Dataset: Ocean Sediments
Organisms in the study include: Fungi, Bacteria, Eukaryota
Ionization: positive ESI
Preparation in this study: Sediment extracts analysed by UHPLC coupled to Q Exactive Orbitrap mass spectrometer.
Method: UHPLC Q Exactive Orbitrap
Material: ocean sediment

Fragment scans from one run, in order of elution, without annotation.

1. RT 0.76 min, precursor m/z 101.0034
mz = np.array([73.006,73.011,73.029,78.015,81.034,82.012,83.015,83.050,89.003,90.024,91.017,98.008])
intensity = np.array([44,27,57,82,38,999,38,65,40,82,207,27])

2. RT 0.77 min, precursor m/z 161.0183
mz = np.array([77.009,101.978,103.024,105.004,105.070,115.024,119.019,119.988,121.035,123.014,131.019,133.035,137.998,143.003,143.019,151.045,156.023,156.050])
intensity = np.array([33,30,324,99,57,64,68,646,181,36,48,999,940,37,81,507,62,30])

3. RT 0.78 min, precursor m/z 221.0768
mz = np.array([82.014,100.025,115.024,118.035,129.040,131.055,136.996,147.050,149.066,154.071,155.007,164.991,172.082,174.975,192.986,198.061,202.970,216.072])
intensity = np.array([63,507,81,215,757,332,279,538,306,345,193,356,312,78,999,208,239,79])

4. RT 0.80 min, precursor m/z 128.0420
mz = np.array([82.014,86.993,100.025,105.004,110.009,118.035,123.014])
intensity = np.array([509,764,999,665,180,240,72])

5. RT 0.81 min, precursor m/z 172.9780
mz = np.array([86.993,100.025,105.004,123.014,128.020,131.019,134.999,137.012,144.983,145.035,148.031,149.030,153.009,154.978,155.020,162.994,163.045,172.977])
intensity = np.array([43,35,278,101,55,95,313,94,65,138,47,33,253,86,119,999,46,51])

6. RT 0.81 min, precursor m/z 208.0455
mz = np.array([139.009,157.020,157.035,167.004,167.019,185.030,190.035,203.040,208.045])
intensity = np.array([40,25,86,98,60,999,44,203,270])

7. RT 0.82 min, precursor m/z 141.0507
mz = np.array([83.015,100.025,101.009,101.026,105.004,114.040,118.036,119.019,119.036,123.014,124.024,128.019,129.040,131.019,132.051,137.030])
intensity = np.array([21,105,71,373,79,57,67,999,255,30,21,22,24,37,53,459])

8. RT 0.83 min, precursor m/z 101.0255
mz = np.array([73.006,78.015,82.011,83.015,90.024,101.026])
intensity = np.array([156,64,999,62,85,509])

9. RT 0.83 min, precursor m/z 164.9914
mz = np.array([79.022,119.001,121.988,137.012,146.996,155.022])
intensity = np.array([20,95,20,999,51,446])

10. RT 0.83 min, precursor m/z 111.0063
mz = np.array([83.015,86.993,87.994,100.025,101.026,105.004,106.004])
intensity = np.array([159,121,597,57,592,195,999])

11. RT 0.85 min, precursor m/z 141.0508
mz = np.array([84.012,100.025,101.026,102.022,105.004,115.024,118.036,119.019,119.988,120.020,120.033,125.038,129.040,131.019,133.035,137.030,137.998,138.031])
intensity = np.array([68,60,30,999,67,97,31,173,45,320,625,41,36,33,212,58,74,166])

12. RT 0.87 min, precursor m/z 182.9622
mz = np.array([86.993,105.004,116.988,134.999,137.012,144.983,153.009,155.023,162.994,165.007,172.978])
intensity = np.array([26,37,110,911,100,81,548,47,999,160,90])

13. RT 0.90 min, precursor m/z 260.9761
mz = np.array([134.999,137.012,153.009,155.022,162.994,165.007,172.978,183.017,190.989,200.973,218.984,219.985,232.966,241.999,242.951,250.977])
intensity = np.array([82,90,54,45,109,115,24,26,342,96,999,26,37,22,37,45])

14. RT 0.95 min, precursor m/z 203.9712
mz = np.array([119.987,136.000,136.996,137.997,147.982,154.010,155.007,156.008,163.995,164.991,165.992,175.977,191.990,192.986,193.987,203.972])
intensity = np.array([35,36,102,362,31,29,73,266,35,84,468,76,44,92,999,147])

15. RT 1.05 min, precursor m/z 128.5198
mz = np.array([82.014,83.015,86.993,87.993,100.024,101.025,105.003,106.004,110.008,111.009,118.034,123.013,123.040])
intensity = np.array([532,101,544,102,760,158,999,202,376,80,24,27,34])

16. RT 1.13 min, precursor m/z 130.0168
mz = np.array([70.980,84.012,88.991,100.025,102.022,106.004,107.001,112.006,120.033,125.011,125.037,130.017])
intensity = np.array([69,85,202,39,835,28,999,35,353,303,25,592])

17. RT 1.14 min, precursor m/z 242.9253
mz = np.array([106.951,127.073,136.000,154.010,163.995,174.938,190.989,191.990,195.099,201.974,207.099,218.984,219.985,225.109])
intensity = np.array([306,101,62,51,88,20,45,305,93,72,22,98,999,127])

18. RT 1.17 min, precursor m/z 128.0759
mz = np.array([82.014,85.051,86.048,86.055,86.993,100.025,105.004,110.009,111.050,118.035,123.014,128.076])
intensity = np.array([188,168,128,189,306,399,289,61,10,100,35,999])

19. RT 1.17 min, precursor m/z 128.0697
mz = np.array([82.014,85.051,86.048,86.055,86.993,100.025,105.004,110.009,111.050,118.035,123.014,128.069])
intensity = np.array([365,297,250,353,592,824,567,131,17,205,67,999])

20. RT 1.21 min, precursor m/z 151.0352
mz = np.array([82.014,84.056,85.014,86.993,94.975,100.025,103.024,105.004,109.051,110.009,112.985,115.024,118.035,121.035,123.014,128.019,133.035,146.030])
intensity = np.array([98,29,48,167,38,569,346,373,721,60,33,48,264,189,88,877,999,236])

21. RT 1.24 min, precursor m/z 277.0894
mz = np.array([97.052,101.004,127.073,137.012,139.073,140.068,151.073,154.086,155.022,155.090,172.097,172.116,193.094,197.015,216.966,234.978,277.089])
intensity = np.array([20,64,197,42,999,110,110,77,27,24,54,22,43,46,22,25,196])

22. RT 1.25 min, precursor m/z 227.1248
mz = np.array([84.081,120.998,127.073,137.012,139.009,139.073,148.993,155.022,157.019,165.007,165.088,167.003,177.088,181.083,185.014,195.099,209.114,227.125])
intensity = np.array([40,22,35,59,194,201,31,22,77,105,60,371,36,34,68,999,58,722])

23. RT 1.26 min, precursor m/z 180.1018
mz = np.array([97.076,98.080,111.021,113.000,121.089,123.021,123.096,128.057,137.012,139.073,139.098,140.102,155.022,164.075,164.101,165.075,168.078,176.982])
intensity = np.array([47,61,49,199,79,276,65,109,81,167,133,409,59,58,45,73,999,42])

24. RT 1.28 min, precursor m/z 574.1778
mz = np.array([144.993,185.042,203.053,204.056,232.061,233.065,250.059,251.062,252.057,268.070,269.072,292.070,293.072,323.083,365.105,366.109,441.120,443.116])
intensity = np.array([78,102,174,82,999,574,247,236,57,70,64,62,154,34,370,591,81,31])

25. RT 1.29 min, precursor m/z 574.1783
mz = np.array([140.071,144.994,185.043,203.052,204.057,232.061,233.065,250.059,251.061,252.056,268.070,269.072,292.071,293.072,323.084,365.106,366.109,441.121])
intensity = np.array([62,97,91,181,80,999,682,393,247,80,81,74,95,209,84,458,648,76])

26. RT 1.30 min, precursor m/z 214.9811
mz = np.array([121.944,136.967,139.954,154.978,157.965,172.988,214.981])
intensity = np.array([43,58,134,999,76,980,103])

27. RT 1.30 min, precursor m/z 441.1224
mz = np.array([128.107,144.993,159.050,179.022,199.045,217.056,232.061,250.059,268.070,441.121])
intensity = np.array([21,69,34,65,51,61,999,779,203,977])

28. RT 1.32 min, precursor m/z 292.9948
mz = np.array([136.967,139.954,154.978,157.965,172.988,214.981,232.992])
intensity = np.array([77,50,999,33,932,832,738])

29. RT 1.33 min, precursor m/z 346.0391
mz = np.array([232.047,250.059,268.070,286.036,304.046,310.063])
intensity = np.array([29,999,234,55,48,434])

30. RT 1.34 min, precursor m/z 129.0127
mz = np.array([90.996,92.993,99.011,100.001,101.005,108.016])
intensity = np.array([24,20,329,95,96,999])
